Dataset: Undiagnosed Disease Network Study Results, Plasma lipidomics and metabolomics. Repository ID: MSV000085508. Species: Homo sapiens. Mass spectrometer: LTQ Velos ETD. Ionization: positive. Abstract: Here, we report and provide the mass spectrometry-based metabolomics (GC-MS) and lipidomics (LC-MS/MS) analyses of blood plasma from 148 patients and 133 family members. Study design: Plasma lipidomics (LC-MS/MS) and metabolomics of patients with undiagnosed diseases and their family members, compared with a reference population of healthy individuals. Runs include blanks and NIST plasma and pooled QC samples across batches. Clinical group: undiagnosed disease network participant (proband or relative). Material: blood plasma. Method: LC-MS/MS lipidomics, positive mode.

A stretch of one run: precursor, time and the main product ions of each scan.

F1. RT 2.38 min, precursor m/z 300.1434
283.1382 100
282.0956 10
256.2419 5
242.1064 4
272.2072 2

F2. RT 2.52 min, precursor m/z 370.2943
123.1087 100
154.1341 43
199.1144 24
254.1032 21
283.2236 12
98.0656 11
339.2513 10
217.1556 6
199.8359 3
95.1246 3
362.3142 3
353.2317 3
255.0923 2
327.3550 2
172.1320 2
135.1122 2
352.2251 2

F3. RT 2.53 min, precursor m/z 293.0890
275.0714 100
128.8923 87
261.0818 59
215.1598 52
260.2108 43
250.2393 23
197.2093 15
193.0735 14
211.1930 13
247.2981 11
243.1380 9
235.2709 7
149.0626 6
153.0487 6
177.1683 5
259.3203 5
160.0863 5
233.1360 5
168.1054 4
208.0979 4
183.1201 4
275.8439 3
190.9442 3
166.0939 2
201.0262 2

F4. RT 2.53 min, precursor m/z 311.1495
311.1456 100
166.0834 35
167.0871 33
168.0886 22
253.0859 8
229.0799 7
235.1791 6
259.8259 5
181.0806 5
189.9678 5

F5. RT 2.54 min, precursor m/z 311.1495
293.1661 100
228.8951 75
252.1848 70
283.2382 64
253.0519 63
166.0697 49
167.0234 41
251.1411 36
117.0809 33
236.1782 32
167.9240 25
182.0260 20
129.1417 17
267.0202 16
193.9818 15
254.0135 14
279.0979 12
237.1212 11
165.1758 11
249.2231 11
270.0460 10
210.1990 9
158.0172 9
177.0120 9
225.0240 8
155.1000 8
276.0187 8
153.0329 7

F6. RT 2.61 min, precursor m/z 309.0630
227.0331 100
144.8519 44
166.1335 15
219.2563 5
249.2542 5
291.2612 4
177.1785 3
218.2665 2
265.1313 2
195.1598 2
251.1400 2
102.1360 2

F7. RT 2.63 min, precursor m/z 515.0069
186.9953 100
268.9984 51
104.9921 33
128.9534 2

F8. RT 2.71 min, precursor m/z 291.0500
291.0531 100
259.1150 15
128.9534 2
209.0555 1
213.0517 1
259.0145 1
208.9385 1
181.0508 1
116.9806 1
223.0848 1
214.9107 1

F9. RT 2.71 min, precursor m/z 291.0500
259.1259 100
209.0695 38
141.0381 20
255.1966 10
189.0796 8
245.1324 7
247.2576 7
193.1706 4
213.0062 4
115.9175 3
186.1822 2
197.0940 2

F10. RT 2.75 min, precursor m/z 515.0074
186.9952 100
268.9983 49
104.9920 32

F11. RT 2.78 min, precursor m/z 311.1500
311.1461 100
146.9254 38
128.9534 12
236.0709 9
121.1006 9
251.1266 8
149.0958 7
228.9951 6
252.1276 5
213.1710 5
173.1499 4

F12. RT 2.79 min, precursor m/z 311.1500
252.1765 100
251.2422 80
253.2155 55
229.0357 27
146.8872 23
293.2158 23
133.0029 13
294.2173 12
125.8970 11
235.1777 10
267.1830 10
180.9752 9
283.1565 9
281.0532 9
276.2044 8
177.0899 8
236.2560 7
180.0235 7
170.9281 6
123.1200 6
97.0253 5
279.2284 5
121.1178 4
199.1013 4
149.8113 4
248.1707 4
149.0898 4
249.1942 4

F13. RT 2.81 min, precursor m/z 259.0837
241.2187 100
94.9685 85
229.0437 61
227.1105 43
176.8919 43
157.0115 38
199.1706 27
185.0189 21
126.0732 21
169.0249 19
152.0495 18
184.2351 18
213.0790 17
161.1124 15
183.1757 15
195.0202 13
186.9214 11
245.1822 11
173.0765 9
118.1357 9
140.0142 9
201.1857 8
159.1530 8
176.1792 5

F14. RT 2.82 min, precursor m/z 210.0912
192.0394 100
193.0146 48
190.9900 20
182.1336 3

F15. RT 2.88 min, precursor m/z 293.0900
128.8711 100
275.1494 84
211.0445 46
101.1041 38
251.1105 28
191.1270 15
229.1133 13
260.2552 12
143.0339 11
221.1312 11
139.1508 9
261.0465 7
235.1404 6
172.9174 5
122.1505 5
212.1851 4
152.0082 4
163.9528 4
195.0317 4
181.0575 4
257.1368 3
187.1087 3
247.1128 3
265.1046 3
123.1100 3
209.1194 3
85.1177 2
293.0928 2

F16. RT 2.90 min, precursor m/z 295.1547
277.1781 100
181.1787 18
253.1135 18
250.9734 15
237.1250 14
230.0386 12
259.2715 12
151.1324 11
235.2143 9
291.1065 9
221.0786 7
267.0962 6
137.0370 6
263.1581 6
257.0748 5
249.2034 5
209.1912 5
182.0393 4
212.9658 3
116.9458 3
279.2225 3
123.0957 3
254.0937 3
199.0997 3
144.9221 2

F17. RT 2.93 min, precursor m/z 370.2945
123.0150 100
154.0391 41
199.1007 34
81.1111 8
339.2337 7
217.1350 6
95.0557 3
338.3423 3
353.2132 2
260.1963 2
79.0933 2

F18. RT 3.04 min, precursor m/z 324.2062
88.0450 100
237.0256 24
265.1429 10
254.0688 9
212.1898 8
307.1376 5
278.2191 3
280.0851 3
256.0032 2
89.0214 2

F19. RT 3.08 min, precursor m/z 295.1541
277.1758 100
234.8787 46
253.0580 44
267.1963 34
197.1225 12
137.1213 11
249.1941 8
145.0141 8
189.0241 7
177.1749 6

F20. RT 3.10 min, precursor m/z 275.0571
275.0587 100
128.9532 52
194.0879 6
234.9172 6
104.1122 4
147.9545 4
94.0631 4
214.0446 4

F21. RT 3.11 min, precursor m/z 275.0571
257.1917 100
243.1453 28
189.1718 25
187.1585 19
215.0295 16
125.0159 15
177.1261 12
196.1719 9
195.1025 9
134.9889 9
228.9685 9
190.7783 9
203.1671 8
218.1728 7
151.0119 7
125.8842 6
258.1725 6
185.0600 6
250.1019 6
147.0816 5
156.0371 5
176.1140 5
153.1860 5
93.0171 4
175.2234 4
109.0670 2

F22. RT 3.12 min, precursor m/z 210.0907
192.0449 100
193.1353 33
139.1419 16
87.0065 9
134.1245 8
109.1097 7
168.1166 5
104.9331 5
98.0178 4
150.1257 3
114.0779 3
167.0718 3
174.1617 3
125.0134 2
95.0899 2
182.2075 2

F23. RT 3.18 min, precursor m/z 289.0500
247.0445 100
246.0510 25
245.0478 4

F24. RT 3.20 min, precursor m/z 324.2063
88.0711 100
307.3198 20
237.1343 19
278.2342 10
247.0937 8
306.1705 6
209.1275 4
101.1203 4
264.1855 3
165.0025 3
265.1248 3
279.2602 3

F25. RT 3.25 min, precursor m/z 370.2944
123.0119 100
154.1689 35
199.1697 21
81.0613 10
98.0441 9
217.2032 8
339.2613 5
353.2300 4
352.1598 4

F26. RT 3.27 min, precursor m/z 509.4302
356.2426 100
154.0464 31
478.3165 29
123.1133 3
491.3073 2

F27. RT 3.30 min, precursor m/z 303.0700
261.0599 100
303.0706 65
260.0666 20
259.0631 4

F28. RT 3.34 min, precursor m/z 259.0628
241.1831 100
185.0203 61
150.9903 51
226.2836 19
242.1172 17
156.9938 15
244.0655 14
187.1150 12
171.0176 11
203.0977 10
159.1005 10
195.9774 10
124.9290 8
212.2721 8
213.2135 8
137.0536 7
231.0390 7
230.1575 6
177.2221 6
222.9464 6
240.2309 5
189.2097 5
197.1530 5
93.1137 5

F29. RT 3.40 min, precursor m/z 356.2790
123.0723 100
140.1170 49
81.0465 13
185.1736 11
339.1812 10
311.2763 8
199.2017 8
338.3055 7
325.1571 7
296.8906 7
217.0076 5
98.1033 5
310.1880 4
256.1668 4
250.2289 4
84.0976 4
95.0846 3
321.9044 3
341.1443 3
293.0310 3
228.9417 2
230.2580 2
260.1218 2
314.0871 2

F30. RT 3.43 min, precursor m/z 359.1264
298.9849 100
128.9531 87
313.0017 48
247.0929 41
287.8832 31
304.0317 26
342.1580 23
306.8513 22
223.0737 22
355.7756 21
260.8103 21
279.0688 20
167.0582 19

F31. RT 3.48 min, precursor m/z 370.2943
123.0108 100
154.0698 35
199.0663 27
98.0288 13
217.1366 10
81.0562 9
339.3702 7
95.1203 5
199.7840 3
79.0895 3
230.0435 3
149.1805 3

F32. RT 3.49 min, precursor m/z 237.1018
194.1674 100
104.1169 31
219.1794 22
181.0750 13
220.1117 10
209.1855 9
218.1998 5
180.1451 5
208.2064 4
105.0571 3
201.1031 3
191.1889 3
177.0876 2
163.2142 2

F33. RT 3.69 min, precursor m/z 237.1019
194.0542 100
104.0232 44
219.1861 22
201.1061 14
105.0849 11
181.1698 9
135.1367 7
137.0650 6
220.1661 6
209.1204 6
177.1721 5
160.1046 5
122.0083 4
141.0859 4
159.0510 3
149.1598 3
167.1147 3
101.1033 3
163.1770 2

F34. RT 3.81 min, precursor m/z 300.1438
283.1825 100
259.0976 58
282.2354 46
242.1301 12
264.1107 11
254.3209 9
257.2072 7
223.9764 7
154.1398 6
265.2795 5
182.0397 4
214.8885 4
156.1017 3
113.1481 3
169.1791 3
258.2626 3
72.0869 3
140.1066 2
82.9611 2

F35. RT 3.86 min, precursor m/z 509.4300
356.1962 100
478.2928 31
154.0453 24
491.3523 3
123.0734 2
451.1954 2
473.3142 2

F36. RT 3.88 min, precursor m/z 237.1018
194.2032 100
219.1769 38
104.0680 29
220.0345 6
140.0562 6
171.1673 4
163.0933 3
172.1301 2

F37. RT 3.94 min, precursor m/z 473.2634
455.3102 100
437.3697 50
473.2657 42
329.1278 37
415.0051 36
390.9944 24
429.0383 24
454.5442 19
456.4951 15
413.0771 15
416.1989 14
427.5222 14
376.9412 14
389.0444 14
400.1897 13
253.2252 13
429.9976 12
118.0187 12
181.1243 11
323.2186 11
405.9377 9
300.8238 9
417.1811 9
305.8535 9
375.2249 9
441.2509 9
201.0430 8
382.3124 8

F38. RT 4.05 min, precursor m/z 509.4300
509.4238 100
356.2772 71
154.0885 19
478.3811 19
491.3577 2
357.3764 2

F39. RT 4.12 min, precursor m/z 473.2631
455.2106 100
456.4523 75
415.3029 60
356.9115 45
410.2553 40
447.6694 35
327.0482 32
413.0558 31
235.1600 29
429.1496 21
241.0525 20
437.3769 20
175.0761 16
377.2246 16
215.2661 14
313.0453 12
397.3897 12
134.0049 12
350.3081 11
441.2759 11
343.1741 10
399.1352 10
427.2067 9
355.0721 9
372.3506 9
117.9888 7
293.1805 6
255.1151 6

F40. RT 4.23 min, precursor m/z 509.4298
356.1918 100
478.2915 28
154.1089 25
491.3470 4
357.1489 4
123.0382 3

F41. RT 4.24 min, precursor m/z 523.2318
433.1506 100
387.1974 97
465.1787 81
168.1384 77
504.9004 56
499.6585 53
363.1953 53
364.3332 52
151.9143 52
154.9209 51
363.7154 48
189.8823 48
103.0796 47
393.9973 47

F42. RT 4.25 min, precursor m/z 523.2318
465.1568 100
504.4500 40
462.8397 23
505.2776 14
168.1705 10
485.1603 7
123.0905 4
375.1681 4
351.4248 4
487.2168 4
503.2299 4
506.5808 3
355.3884 3
477.4152 3
505.9777 3
435.8366 3
239.8831 3
492.3418 3
256.3194 3
266.3281 2
411.3847 2
479.8280 2
324.1645 2
407.3291 2
290.2902 2

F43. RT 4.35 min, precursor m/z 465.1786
433.1289 100
387.1708 68
409.0983 30
331.1545 5
377.1747 3
447.2530 3
408.1436 2

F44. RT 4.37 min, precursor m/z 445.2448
427.3323 100
429.0895 61
409.3388 44
399.3052 28
197.0667 22
436.7823 22
333.1645 21
385.3681 19
329.1237 16
387.1231 15
363.0300 14
382.2415 12
314.2030 12
265.8097 12
401.2219 12
315.2072 11
368.9773 11
323.0745 10
403.3945 9
413.2904 9
381.2743 8
377.3132 8
220.9804 7
416.9514 7
167.1372 6
325.2705 5
245.2810 5
119.1349 5

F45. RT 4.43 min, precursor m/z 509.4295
356.2018 100
154.0224 33
478.3147 28
491.2742 4
357.1096 4
453.1203 3
123.0045 2

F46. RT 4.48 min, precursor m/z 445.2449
427.4104 100
409.3550 76
385.0739 50
428.4244 41
429.1720 41
386.8474 34
333.1456 28
363.0618 24
329.0494 23
315.1344 23
329.9557 17
426.1994 15
383.3435 15
309.1651 15
413.2186 13
373.2758 12
389.2785 12
403.3584 12
259.1994 10
404.1219 9
369.3235 9
436.2280 9
340.8914 8
436.9279 7
367.2760 7
360.1083 7
353.0867 6
415.3299 6

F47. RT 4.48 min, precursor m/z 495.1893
439.1273 100
495.1898 68
195.0415 65
369.1822 59
313.1196 34
181.0259 18
283.1089 11
383.0651 7
179.0467 6
165.0309 6
245.0934 6
127.0152 6
209.0574 4
227.0467 4
140.1433 4
189.0309 2
257.0567 2

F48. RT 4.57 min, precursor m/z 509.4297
356.2992 100
478.3718 30
154.1031 26
453.1484 9
123.0476 2

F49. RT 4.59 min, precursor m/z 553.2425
495.0786 100
535.2867 15
553.2397 11
517.2211 9
493.0840 6
536.2706 4
433.2441 3
437.1184 3
468.0147 2
495.8360 2
471.1472 2
544.6034 2

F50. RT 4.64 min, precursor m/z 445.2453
427.2793 100
387.0403 39
429.1047 13
409.1304 12
362.9849 10
333.0332 9
280.9167 8
369.3580 6
401.3580 5
181.0941 5
389.2153 5
302.8459 5
218.0413 4
251.1086 4
157.0108 4
300.0888 4
413.4731 4
167.1536 4
220.8867 4
417.1847 3
409.7932 3
301.7603 3
385.1900 3
315.3553 3
311.1555 2

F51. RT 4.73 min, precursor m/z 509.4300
356.2496 100
154.0557 29
478.3693 29
453.1115 25
491.4128 3
